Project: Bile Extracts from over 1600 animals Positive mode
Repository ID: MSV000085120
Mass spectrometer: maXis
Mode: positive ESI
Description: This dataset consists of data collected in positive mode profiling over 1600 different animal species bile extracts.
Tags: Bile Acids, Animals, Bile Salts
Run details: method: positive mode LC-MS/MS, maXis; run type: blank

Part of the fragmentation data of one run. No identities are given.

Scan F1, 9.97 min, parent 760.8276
n,MZ,norm. int.
1,226.9503,10000
2,216.9215,5791
3,218.9213,3726
4,158.9678,3584
5,352.8925,1486
6,354.8965,1070
7,217.9176,970
8,362.9296,889
9,420.8894,877
10,226.9076,760
11,420.8344,608
12,294.9318,597
13,284.9101,562
14,97.0604,462
15,422.8919,450
16,184.0618,444
17,302.9237,444
18,497.0450,427
19,227.9579,421
20,430.9245,403
21,559.5042,403
22,175.0033,398

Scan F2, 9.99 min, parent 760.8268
n,MZ,norm. int.
1,226.9510,10000
2,216.9242,4299
3,352.8903,1593
4,158.9642,1564
5,218.9196,1394
6,354.8939,1279
7,420.8807,769
8,184.0692,647
9,101.0706,632
10,362.9175,521
11,294.9440,507
12,422.8843,481
13,352.8411,462
14,284.9072,458
15,227.9415,440
16,176.0610,421
17,226.8891,414
18,162.0491,403
19,200.9553,377
20,135.0051,355
21,701.6125,340
22,362.9452,336
23,228.9572,329
24,312.0438,322
25,206.8961,292
26,177.0526,285
27,270.9729,262
28,294.9205,262

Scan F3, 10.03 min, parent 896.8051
n,MZ,norm. int.
1,226.9508,10000
2,216.9228,4700
3,420.8715,2710
4,352.8878,2517
5,362.9202,1688
6,218.9132,1614
7,430.9089,1384
8,158.9614,1243
9,488.8768,1199
10,227.9554,1155
11,286.9102,1006
12,422.8862,911
13,420.8192,836
14,204.0681,718
15,666.8704,651
16,284.9067,592
17,200.9546,577
18,685.4393,570
19,420.7628,562
20,175.0420,540
21,294.9156,533
22,302.9634,518
23,135.0024,511

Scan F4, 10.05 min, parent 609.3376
n,MZ,norm. int.
1,609.3409,10000
2,200.9502,4900
3,135.0028,2532
4,283.2555,2194
5,270.9711,1225
6,158.9650,1115
7,216.9209,954
8,336.9252,925
9,301.1388,763
10,607.5059,682
11,226.9376,646
12,241.0589,646
13,229.0819,638
14,607.3147,602
15,266.9878,572
16,226.9581,514
17,176.0639,506
18,539.0770,506
19,427.3977,499

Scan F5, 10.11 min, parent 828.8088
n,MZ,norm. int.
1,226.9508,10000
2,216.9203,5396
3,218.9187,2417
4,352.8967,2402
5,226.9089,1986
6,420.8910,1870
7,158.9627,1813
8,294.9319,1453
9,422.8837,1360
10,430.9143,1266
11,200.9502,1064
12,284.8971,957
13,354.8930,863
14,362.9098,806
15,556.8157,676
16,136.9410,547
17,343.0313,532
18,404.9036,504
19,363.2740,489
20,825.5617,489
21,344.8359,482

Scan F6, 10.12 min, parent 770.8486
n,MZ,norm. int.
1,226.9507,10000
2,362.9229,1073
3,158.9570,1046
4,294.9372,969
5,430.9152,578
6,216.9265,566
7,226.8926,529
8,430.8550,514
9,218.9108,504
10,227.9462,409
11,176.0676,381
12,243.9388,354
13,228.9640,314
14,420.8769,307
15,206.8965,286
16,175.0355,277
17,146.9509,255
18,158.9938,255
19,161.0263,252
20,377.9635,249
21,768.6558,249
22,107.0907,228
23,284.9750,228
24,318.1517,218
25,429.8522,218
26,135.0019,212
27,370.9168,212
28,564.0208,212

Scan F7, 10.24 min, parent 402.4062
n,MZ,norm. int.
1,402.4063,10000
2,311.2867,1300
3,185.1146,1015
4,312.2926,989
5,400.3075,956
6,185.0907,504
7,264.9777,504
8,400.3914,484
9,267.9214,471

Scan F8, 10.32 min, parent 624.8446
n,MZ,norm. int.
1,622.0236,10000
2,226.9484,6973
3,216.9215,6709
4,158.9627,3750
5,623.0279,2340
6,218.9171,2268
7,540.0131,1868
8,621.9072,1083
9,226.8943,816
10,622.9625,775
11,248.9876,698
12,200.9540,677
13,477.9927,657
14,414.9254,646
15,331.9515,641
16,227.9595,631
17,621.6840,626
18,456.0011,621
19,393.9662,585
20,541.0181,575
21,540.9684,554
22,287.9590,539
23,621.8682,513
24,621.4322,503
25,125.9953,487
26,455.9717,467
27,182.9635,462
28,311.2881,462

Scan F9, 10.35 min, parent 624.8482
n,MZ,norm. int.
1,226.9516,10000
2,622.0203,9961
3,216.9222,5820
4,158.9603,3721
5,218.9194,3655
6,540.0057,3022
7,623.0344,1477
8,477.9750,1030
9,331.9394,662
10,621.9347,644
11,286.0323,601
12,351.9604,583
13,622.4125,576
14,415.9525,546
15,176.0551,509
16,204.9718,503
17,200.9496,497
18,413.9645,490
19,539.9493,490
20,283.2714,423
21,520.0197,423
22,621.6494,423
23,226.8931,417

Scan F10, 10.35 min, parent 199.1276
n,MZ,norm. int.
1,181.1156,10000
2,169.0825,1912
3,182.1089,1592
4,153.0825,1132
5,157.0856,1124
6,154.0563,1107
7,169.0364,902
8,143.0484,632
9,123.0241,599
10,128.0679,583
11,125.0555,550
12,171.0886,550

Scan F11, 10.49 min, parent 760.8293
n,MZ,norm. int.
1,226.9505,10000
2,216.9187,3748
3,158.9646,1615
4,184.0728,1030
5,134.9999,681
6,352.8877,652
7,420.8740,569
8,218.9075,531
9,294.9399,511
10,362.9220,506
11,422.8832,448
12,270.9793,432
13,352.8242,390
14,226.8817,361
15,354.8999,349
16,132.9868,345
17,200.9499,328
18,421.8230,295
19,407.1214,291
20,451.1787,282
21,353.9094,278

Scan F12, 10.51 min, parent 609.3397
n,MZ,norm. int.
1,609.3341,10000
2,200.9533,7471
3,283.2621,5605
4,135.0006,3328
5,270.9768,2310
6,283.2061,1167
7,158.9629,893
8,607.4745,814
9,607.5431,767
10,202.9840,744
11,268.9645,705
12,132.9861,666
13,247.0268,634
14,213.0129,626
15,222.9767,603
16,204.9788,595
17,226.9373,595
18,255.0636,595
19,284.2666,587
20,326.9109,587
21,136.0052,580
22,120.9832,556
23,295.0993,540
24,134.9513,525
25,362.9244,525

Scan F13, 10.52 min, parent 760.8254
n,MZ,norm. int.
1,226.9498,10000
2,216.9228,4482
3,158.9609,1600
4,218.9204,1138
5,420.8853,903
6,294.9354,862
7,352.8852,853
8,362.9233,747
9,175.0306,742
10,184.0785,692
11,270.9709,647
12,354.8862,582
13,217.1079,497
14,156.9878,466
15,401.0213,461
16,365.0590,441
17,284.9077,431
18,410.8380,421
19,218.8967,401
20,226.8674,401
21,422.8824,366
22,218.0642,361
23,300.9767,361
24,176.0801,356
25,691.5080,356
26,200.8981,346
27,241.1948,346
28,691.4457,346

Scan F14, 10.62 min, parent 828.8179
n,MZ,norm. int.
1,226.9548,10000
2,216.9253,4648
3,158.9635,2771
4,218.9195,2048
5,420.8900,1628
6,352.8906,1024
7,200.9566,893
8,430.9099,893
9,362.9174,834
10,354.8857,814
11,216.8852,722
12,294.9188,637
13,294.9411,630
14,270.9863,604
15,694.6660,604
16,298.0159,584
17,713.5087,584
18,145.0156,551
19,296.9871,525
20,498.8983,525
21,161.0186,519
22,284.9052,512
23,354.8306,512
24,797.1022,512
25,227.9395,506
26,408.0080,506
27,200.9212,493
28,268.9656,493

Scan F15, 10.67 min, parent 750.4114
n,MZ,norm. int.
1,709.3817,10000
2,711.3811,5469
3,710.3864,4541
4,712.3829,2028
5,226.9542,383
6,711.2314,364
7,710.2548,351
8,713.3932,331
9,712.3063,329
10,750.4170,292
11,693.3540,281
12,216.9223,218

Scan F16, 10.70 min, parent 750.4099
n,MZ,norm. int.
1,709.3823,10000
2,711.3835,5596
3,710.3856,4924
4,712.3788,1805
5,226.9514,368
6,693.3550,361
7,695.3452,271
8,216.9248,257
9,713.3809,241

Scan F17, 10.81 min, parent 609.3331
n,MZ,norm. int.
1,609.3381,10000
2,200.9529,4512
3,270.9796,3855
4,226.9502,2164
5,135.0032,1967
6,283.2628,1726
7,336.9292,1329
8,158.9636,1209
9,132.9866,1075
10,268.9665,941
11,607.3267,891
12,607.5275,814
13,176.0626,764
14,284.2543,665
15,404.9548,643
16,133.9894,566
17,270.0701,481
18,199.2439,474

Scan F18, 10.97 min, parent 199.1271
n,MZ,norm. int.
1,181.1134,10000
2,169.0808,1322
3,169.0442,1010
4,153.0525,792
5,182.1142,753
6,123.0311,641
7,95.0522,474
8,144.0181,418
9,171.0708,402
10,179.0888,385

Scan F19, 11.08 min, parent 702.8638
n,MZ,norm. int.
1,226.9508,10000
2,158.9665,2106
3,294.9330,1013
4,362.9262,740
5,227.9531,426
6,430.9007,304
7,228.9532,216

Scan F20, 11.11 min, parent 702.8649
n,MZ,norm. int.
1,226.9503,10000
2,158.9640,3420
3,362.9268,1266
4,294.9388,760
5,227.9550,544
6,430.9073,474
7,228.9530,293
8,176.0703,247
9,159.9713,225

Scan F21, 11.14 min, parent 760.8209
n,MZ,norm. int.
1,226.9498,10000
2,216.9215,3206
3,226.9220,2085
4,352.8854,1302
5,294.9346,1058
6,158.9612,1033
7,299.0514,933
8,270.9808,839
9,228.9576,757
10,362.9275,732
11,200.9409,707
12,246.9941,638
13,225.0476,614
14,243.9394,557
15,420.8848,501
16,383.2901,488
17,176.0708,463
18,217.0792,445
19,286.0225,445
20,227.0355,438
21,486.9763,432
22,422.8857,426
23,159.9677,420
24,415.0452,420
25,757.6016,420

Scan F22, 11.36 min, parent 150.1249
n,MZ,norm. int.
1,107.0734,10000
2,122.0942,4287
3,150.1211,2500
4,108.0734,1615
5,125.1036,1597
6,98.0831,1562
7,135.1022,1459
8,138.1161,1406
9,123.0962,1389
10,136.0760,1215
11,125.0896,1198

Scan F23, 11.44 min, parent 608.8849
n,MZ,norm. int.
1,270.9780,10000
2,226.9513,8626
3,200.9517,7099
4,283.2612,5906
5,134.9982,2680
6,336.9303,2590
7,268.9503,2517
8,270.9276,1830
9,266.9783,1794
10,301.1325,1775
11,404.9086,1594
12,340.0315,1558
13,606.4225,1467
14,158.9719,1395
15,269.9589,1340
16,284.2794,1340
17,136.0076,1232
18,203.0278,1232
19,254.9688,1232

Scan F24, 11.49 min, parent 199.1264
n,MZ,norm. int.
1,181.1126,10000
2,182.1209,1649
3,169.0761,1181
4,173.0373,1003
5,181.0769,891
6,170.0864,818
7,97.0687,792
8,151.0690,660
9,153.0732,640
10,141.0240,587
11,153.0493,561
12,171.0735,561
13,184.1136,534
14,148.9686,482
15,169.0378,482
16,123.0365,455

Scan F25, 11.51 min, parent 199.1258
n,MZ,norm. int.
1,181.1170,10000
2,169.0777,1660
3,181.0765,1161
4,123.0313,807
5,182.1170,712
6,181.0353,566
7,171.0819,555
8,153.0414,516
9,154.0544,471
10,169.0254,465
11,173.0400,460
12,155.0453,426
13,183.1108,426
14,154.1577,404
15,108.0669,398
16,153.0208,387
17,154.0938,381

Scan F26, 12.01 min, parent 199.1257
n,MZ,norm. int.
1,181.1130,10000
2,169.0809,2419
3,182.1172,1929
4,169.0398,1014
5,153.0677,875
6,154.0509,769
7,125.0491,652
8,171.0665,468
9,150.9803,418
10,173.0358,407
11,154.9653,396
12,148.9779,385
13,140.0356,379

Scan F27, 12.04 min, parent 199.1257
n,MZ,norm. int.
1,181.1133,10000
2,169.0801,1997
3,182.1160,1082
4,169.0525,999
5,155.0234,850
6,153.0859,585
7,183.1026,488
8,171.0221,474
9,123.0366,399
10,153.0544,399
11,171.0772,399
12,170.0706,372
13,137.0488,362

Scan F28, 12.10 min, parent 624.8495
n,MZ,norm. int.
1,622.0339,10000
2,226.9497,4900
3,158.9645,3901
4,216.9207,2603
5,623.0406,2157
6,540.0141,1528
7,200.9540,1125
8,218.9201,1097
9,558.0186,1007
10,621.9162,806
11,477.9928,715
12,352.9037,611
13,455.9894,591
14,393.9606,420
15,290.9306,410
16,622.9271,406
17,413.9843,403
18,539.9355,399
19,291.9296,365
20,287.9510,361
21,150.9238,344
22,353.9706,344
23,458.9957,330
24,479.0406,323
25,353.9128,320
26,416.9650,302
27,254.9265,281
28,268.9941,274

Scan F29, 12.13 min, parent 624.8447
n,MZ,norm. int.
1,622.0335,10000
2,226.9523,4736
3,216.9198,4060
4,158.9650,2676
5,540.0132,2455
6,623.0240,1648
7,477.9883,1195
8,218.9188,1166
9,621.9321,833
10,200.9447,754
11,475.9840,673
12,393.9693,624
13,557.9584,568
14,557.9987,568
15,283.2666,515
16,287.9458,504
17,477.9572,482
18,351.9643,471
19,245.9372,426
20,204.9697,422
21,331.9615,422
22,413.9496,388
23,294.8839,385
24,122.9841,377
25,373.9692,377
26,456.0113,377
27,415.9430,362
28,349.9646,351

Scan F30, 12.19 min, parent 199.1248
n,MZ,norm. int.
1,181.1147,10000
2,148.9763,7305
3,169.0791,2532
4,150.9728,2080
5,182.1155,1292
6,153.0472,1061
7,154.0531,837
8,130.9657,770
9,169.0428,620
10,132.9600,468
11,155.0255,466
12,173.0393,441
13,170.0880,421
14,141.0485,381
15,171.0731,372
16,158.9655,367
17,149.9700,325
18,183.1225,325
19,153.0859,309
20,184.1131,280
21,160.9737,278
22,130.9348,262
23,171.0255,255
24,120.9584,233
25,123.0358,231
26,98.0574,206
27,159.0592,201
